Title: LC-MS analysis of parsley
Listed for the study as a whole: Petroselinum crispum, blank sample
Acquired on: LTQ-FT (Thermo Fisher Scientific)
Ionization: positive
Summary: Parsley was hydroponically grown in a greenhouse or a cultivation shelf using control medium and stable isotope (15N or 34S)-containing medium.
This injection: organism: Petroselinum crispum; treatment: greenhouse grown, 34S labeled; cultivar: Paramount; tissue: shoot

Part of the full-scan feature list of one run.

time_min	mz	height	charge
9.26	526.231	2.4e4	-
9.26	581.619	2.3e4	-
9.36	480.486	3.8e4	-
9.36	241.999	3.5e4	-
9.36	442.048	2.5e4	-
9.39	526.257	7.6e4	-
9.39	581.651	7.0e4	-
9.39	650.079	6.4e4	-
9.39	613.963	6.0e4	-
9.39	552.569	4.9e4	-
9.39	334.893	2.7e4	-
9.42	213.018	7.1e4	-
9.42	213.017	5.9e4	-
9.42	197.040	3.0e4	-
9.42	283.026	3.0e4	-
9.45	409.310	3.3e4	-
9.45	502.327	3.2e4	-
9.45	1227.865	2.4e4	-
9.45	369.924	2.4e4	-
9.49	356.496	3.1e4	-
9.49	334.889	2.6e4	-
9.49	192.061	2.5e4	-
9.49	920.912	2.3e4	-
9.52	581.632	7.7e4	-
9.52	1105.054	3.4e4	-
9.52	296.970	3.1e4	-
9.52	371.957	2.4e4	-
9.55	526.210	8.6e4	-
9.55	650.021	8.2e4	-
9.55	480.453	6.4e4	-
9.55	736.687	6.3e4	-
9.55	423.955	3.3e4	-
9.58	192.061	4.3e4	-
9.58	483.904	4.3e4	-
9.62	526.221	9.6e4	-
9.62	241.999	9.0e4	-
9.62	650.034	8.2e4	-
9.62	613.921	7.9e4	-
9.62	690.657	6.8e4	-
9.62	552.530	6.5e4	-
9.62	480.463	6.4e4	-
9.62	736.699	5.9e4	-
9.62	442.025	4.4e4	-
9.62	409.286	4.0e4	-
9.62	356.476	3.9e4	-
9.62	381.059	3.8e4	-
9.62	789.321	3.5e4	-
9.62	502.302	3.4e4	-
9.62	369.924	3.1e4	-
9.65	442.028	3.9e4	-
9.65	334.871	3.4e4	-
9.65	234.961	2.8e4	-
9.65	243.997	2.8e4	-
9.65	185.023	2.6e4	-
9.68	353.947	2.7e4	-
9.68	218.983	2.6e4	-
9.71	266.016	5.8e4	-
9.71	283.026	3.5e4	-
9.71	243.000	2.9e4	-
9.71	239.966	2.6e4	-
9.74	192.062	5.5e4	-
9.77	197.041	6.8e4	-
9.77	282.990	4.9e4	-
9.77	502.327	4.2e4	-
9.79	690.677	9.7e4	-
9.79	736.721	9.2e4	-
9.79	1381.308	8.3e4	-
9.79	850.057	5.5e4	-
9.79	789.343	5.5e4	-
9.82	613.938	1.1e5	-
9.82	552.547	9.0e4	-
9.82	1105.060	7.2e4	-
9.82	442.041	7.0e4	-
9.82	381.072	5.4e4	-
9.82	208.039	5.3e4	-
9.82	439.932	4.9e4	-
9.82	502.316	4.4e4	-
9.82	409.294	4.1e4	-
9.82	315.745	3.6e4	-
9.82	410.951	3.2e4	-
9.82	285.972	2.8e4	-
9.82	169.046	2.7e4	-
9.82	255.944	2.3e4	-
9.86	197.040	7.4e4	-
9.86	581.650	6.7e4	-
9.86	409.298	5.6e4	-
9.86	650.078	5.3e4	-
9.86	613.964	5.0e4	-
9.86	394.973	4.6e4	-
9.86	185.023	3.0e4	-
9.86	502.335	2.8e4	-
9.86	356.499	2.8e4	-
9.86	425.952	2.6e4	-
9.89	650.025	1.0e5	-
9.89	526.216	9.9e4	-
9.89	613.916	8.5e4	-
9.89	690.654	8.1e4	-
9.89	1105.021	6.0e4	-
9.89	613.908	4.8e4	-
9.89	234.961	4.1e4	-
9.89	369.924	4.0e4	-
9.89	281.994	4.0e4	-
9.89	502.298	3.6e4	-
9.89	190.002	3.5e4	-
9.89	1004.572	3.4e4	-
9.89	381.061	3.2e4	-
9.89	690.633	2.9e4	-
9.89	315.737	2.6e4	-
9.92	480.475	8.9e4	-
9.92	242.000	8.3e4	1
9.92	267.013	6.8e4	-
9.92	296.970	6.2e4	-
9.92	356.483	4.9e4	-
9.92	334.879	4.8e4	-
9.92	151.035	4.8e4	-
9.92	447.428	3.1e4	-
9.92	301.949	2.6e4	-
9.92	298.679	2.4e4	-
9.95	1381.334	1.1e5	-
9.95	409.307	7.5e4	-
9.95	356.493	6.8e4	-
9.95	850.076	6.3e4	-
9.95	356.489	6.1e4	-
9.95	334.888	6.0e4	-
9.95	483.905	6.0e4	-
9.95	315.753	5.1e4	-
9.95	1227.863	5.1e4	-
9.95	526.261	4.9e4	-
9.95	382.448	4.8e4	-
9.95	552.574	3.5e4	-
9.95	467.927	2.9e4	-
9.95	334.893	2.4e4	-
9.99	167.012	6.0e4	-
9.99	334.883	5.7e4	-
9.99	151.035	5.7e4	-
9.99	581.655	5.0e4	-
9.99	499.882	4.9e4	-
9.99	315.749	4.3e4	-
9.99	455.416	4.1e4	-
9.99	190.001	4.0e4	-
9.99	208.039	4.0e4	-
9.99	239.967	3.0e4	-
9.99	285.972	2.9e4	-
9.99	394.686	2.6e4	-
9.99	480.512	2.4e4	-
10.02	650.037	1.2e5	-
10.02	480.468	9.1e4	-
10.02	736.711	9.0e4	-
10.02	409.288	6.3e4	-
10.02	334.872	5.8e4	-
10.02	356.478	5.6e4	-
10.02	381.062	5.4e4	-
10.02	167.013	5.0e4	-
10.02	315.740	4.6e4	-
10.02	410.951	3.9e4	-
10.02	613.862	3.4e4	-
10.02	151.035	3.2e4	-
10.02	273.955	2.7e4	-
10.02	169.045	2.6e4	-
10.02	243.997	2.6e4	-
10.05	613.927	1.1e5	-
10.05	552.537	8.0e4	-
10.05	502.307	5.1e4	-
10.05	381.067	4.8e4	-
10.05	390.438	3.8e4	-
10.05	382.449	3.7e4	-
10.08	526.251	4.7e4	-
10.08	266.017	2.9e4	-
10.11	789.354	3.6e4	-
10.14	480.493	3.4e4	-
10.69	206.885	2.7e4	-
10.79	878.577	9.8e4	1
10.79	610.719	5.7e4	1
10.79	694.681	5.7e4	1
10.79	669.673	5.4e4	1
10.79	962.539	5.0e4	1
10.79	442.796	4.8e4	-
10.79	778.642	4.4e4	-
10.79	837.597	4.0e4	1
10.79	862.604	3.9e4	1
10.79	585.711	3.5e4	1
10.79	752.636	3.4e4	-
10.79	584.712	3.2e4	-
10.79	703.667	3.0e4	1
10.79	661.686	2.9e4	1
10.79	871.590	2.9e4	-
10.79	745.648	2.7e4	1
10.79	618.706	2.5e4	-
10.79	829.609	2.5e4	1
10.79	1046.501	2.4e4	1
10.79	630.689	2.3e4	-
10.79	787.629	2.3e4	1
10.83	753.634	5.8e4	1
10.83	526.758	5.5e4	-
10.83	668.674	4.9e4	-
10.83	1048.500	4.4e4	-
10.83	714.650	3.6e4	-
10.83	780.641	3.6e4	-
10.83	546.728	3.5e4	-
10.83	274.873	3.1e4	-
10.83	798.612	3.0e4	-
10.83	528.756	3.0e4	-
10.83	882.574	2.4e4	-
10.90	714.631	2.7e4	-
10.90	618.672	2.6e4	-
10.90	672.651	2.5e4	-
10.90	702.633	2.5e4	-
10.93	636.644	5.6e4	-
10.93	592.666	3.0e4	-
10.93	677.625	2.4e4	1
10.93	786.595	2.3e4	-
10.96	464.727	6.0e4	-
10.96	380.765	5.8e4	-
10.96	558.636	5.5e4	-
10.96	642.598	5.3e4	-
10.96	296.804	5.2e4	-
10.96	556.640	4.6e4	-
10.96	640.602	3.9e4	-
10.96	724.563	3.8e4	-
10.96	474.674	3.6e4	-
10.96	894.483	3.3e4	-
10.96	808.526	3.3e4	1
10.96	472.679	2.7e4	-
10.96	644.596	2.5e4	-
10.96	434.723	2.4e4	-
10.96	676.627	2.3e4	-
10.99	810.521	5.8e4	1
10.99	726.559	5.6e4	1
10.99	468.720	5.3e4	-
10.99	384.759	4.5e4	-
10.99	214.838	3.9e4	-
10.99	300.798	3.2e4	-
10.99	978.445	2.8e4	-
10.99	436.718	2.8e4	-
11.02	548.688	5.2e4	1
11.02	632.650	4.6e4	1
11.05	718.607	1.0e5	-
11.05	802.569	8.1e4	-
11.05	886.530	6.4e4	-
11.05	720.605	5.8e4	1
11.05	804.566	5.8e4	1
11.05	970.492	3.7e4	1
11.05	716.611	3.5e4	-
11.05	714.631	3.5e4	-
11.05	888.528	3.3e4	-
11.05	800.573	2.9e4	1
11.08	631.668	3.6e4	1
11.08	630.670	3.5e4	-
11.08	673.649	2.8e4	-
11.08	1054.454	2.4e4	1
11.08	757.611	2.3e4	1
11.08	799.592	2.3e4	-
11.10	864.602	3.0e4	1
11.13	581.608	4.2e4	-
11.13	650.032	3.4e4	-
11.13	274.873	3.4e4	-
11.13	480.463	2.8e4	-
11.13	736.698	2.7e4	-
11.13	1381.279	2.4e4	-
11.17	542.828	2.6e4	-
11.20	358.835	5.4e4	-
11.20	650.020	3.5e4	-
11.20	745.648	3.3e4	1
11.20	618.706	2.8e4	-
11.20	690.652	2.8e4	-
11.20	794.713	2.6e4	-
11.20	552.522	2.6e4	-
11.20	420.910	2.6e4	-
11.20	504.872	2.5e4	-
11.20	1005.520	2.5e4	-
11.20	710.751	2.4e4	-
11.23	964.538	1.1e5	-
11.23	668.674	7.7e4	-
11.23	837.597	6.7e4	1
11.23	526.758	6.1e4	-
11.23	442.796	6.0e4	-
11.23	752.636	5.9e4	-
11.23	694.681	5.9e4	1
11.23	778.643	5.6e4	1
11.23	862.604	4.9e4	-
11.23	703.667	3.6e4	1
11.23	612.718	3.4e4	-
11.23	921.557	3.4e4	-
11.23	946.565	3.4e4	1
11.23	613.911	3.3e4	-
11.23	871.589	3.2e4	1
11.23	661.686	3.1e4	1
11.23	1047.500	3.0e4	-
11.23	1006.519	2.9e4	1
11.23	829.609	2.9e4	1
11.23	528.756	2.7e4	-
11.23	920.559	2.5e4	-
11.23	660.688	2.5e4	-
11.23	444.794	2.4e4	-
11.23	736.683	2.3e4	-
11.27	711.654	8.3e4	-
11.27	610.719	6.6e4	-
11.27	581.593	3.6e4	-
11.27	526.203	3.5e4	-
11.27	619.705	2.9e4	-
11.27	702.668	2.8e4	-
11.27	787.628	2.7e4	1
11.27	690.640	2.6e4	-
11.27	480.448	2.6e4	-
11.33	716.621	1.1e5	1
11.33	800.583	9.0e4	1
11.33	632.659	6.1e4	-
11.33	886.542	5.5e4	-
11.33	466.734	5.4e4	-
11.33	208.884	5.3e4	-
11.33	548.698	4.5e4	-
11.33	258.857	4.1e4	-
11.33	382.773	3.9e4	-
11.33	671.658	3.7e4	-
11.33	968.505	3.4e4	-
11.33	168.929	3.0e4	-
11.33	924.540	2.5e4	1
11.36	380.775	1.1e5	-
11.36	464.736	1.1e5	-
11.36	594.703	1.0e5	-
11.36	342.819	8.4e4	-
11.36	678.665	6.2e4	-
11.36	970.504	5.3e4	-
11.36	672.656	5.2e4	1
11.36	630.676	5.2e4	1
11.36	884.543	5.2e4	-
11.36	634.658	5.1e4	-
11.36	629.677	4.5e4	-
11.36	756.618	4.5e4	1
11.36	650.056	4.3e4	-
11.36	680.663	4.2e4	-
11.36	596.702	4.0e4	-
11.36	841.579	3.9e4	-
11.36	713.638	3.9e4	-
11.36	840.579	3.7e4	-
11.36	1054.467	3.6e4	-
11.36	1052.467	3.0e4	-
11.36	715.637	2.7e4	-
11.36	839.579	2.7e4	-
11.36	799.598	2.6e4	-
11.36	587.695	2.6e4	-
11.36	883.559	2.5e4	-
11.36	888.541	2.3e4	-
11.40	922.557	3.1e4	1
11.40	839.594	2.4e4	-
11.43	962.539	1.1e5	1
11.43	669.673	1.0e5	1
11.43	753.635	8.0e4	1
11.43	798.612	6.4e4	-
11.43	585.711	6.2e4	1
11.43	1048.499	5.9e4	-
11.43	462.767	5.3e4	-
11.43	836.597	4.7e4	-
11.43	1132.461	3.5e4	-
11.43	736.707	3.4e4	-
11.43	966.537	3.3e4	-
11.43	542.719	3.1e4	-
11.43	458.762	2.9e4	-
11.43	712.156	2.5e4	-
11.46	546.728	6.9e4	-
11.46	630.690	6.5e4	-
11.46	584.712	5.5e4	-
11.46	1046.501	5.3e4	-
11.46	189.159	5.1e4	-
11.46	882.575	5.1e4	-
11.46	748.620	3.7e4	-
11.46	208.883	3.5e4	-
11.46	1130.462	2.7e4	-
11.48	786.586	6.7e4	-
11.48	189.160	5.8e4	-
11.48	954.508	4.3e4	-
11.48	706.640	4.2e4	-
11.48	622.677	4.1e4	-
11.48	705.640	3.7e4	-
11.48	707.638	3.7e4	-
11.48	168.930	3.5e4	-
11.48	621.679	3.3e4	-
11.48	790.601	3.2e4	-
11.48	749.619	3.1e4	1
11.48	833.581	3.1e4	-
11.48	791.600	2.9e4	1
11.48	916.542	2.9e4	1
11.48	952.511	2.8e4	-
11.48	580.697	2.8e4	-
11.48	747.621	2.5e4	-
11.51	616.665	1.1e5	-
11.51	618.662	1.1e5	-
11.51	532.703	9.9e4	-
11.51	448.741	9.7e4	-
11.51	870.547	8.7e4	-
11.51	700.626	8.5e4	-
11.51	702.624	8.2e4	-
11.51	302.988	7.8e4	-
11.51	534.701	6.8e4	-
11.51	364.780	6.7e4	-
11.51	868.549	6.7e4	-
11.51	784.588	6.5e4	-
11.51	450.739	5.6e4	-
11.51	664.659	5.1e4	1
11.51	280.819	4.5e4	-
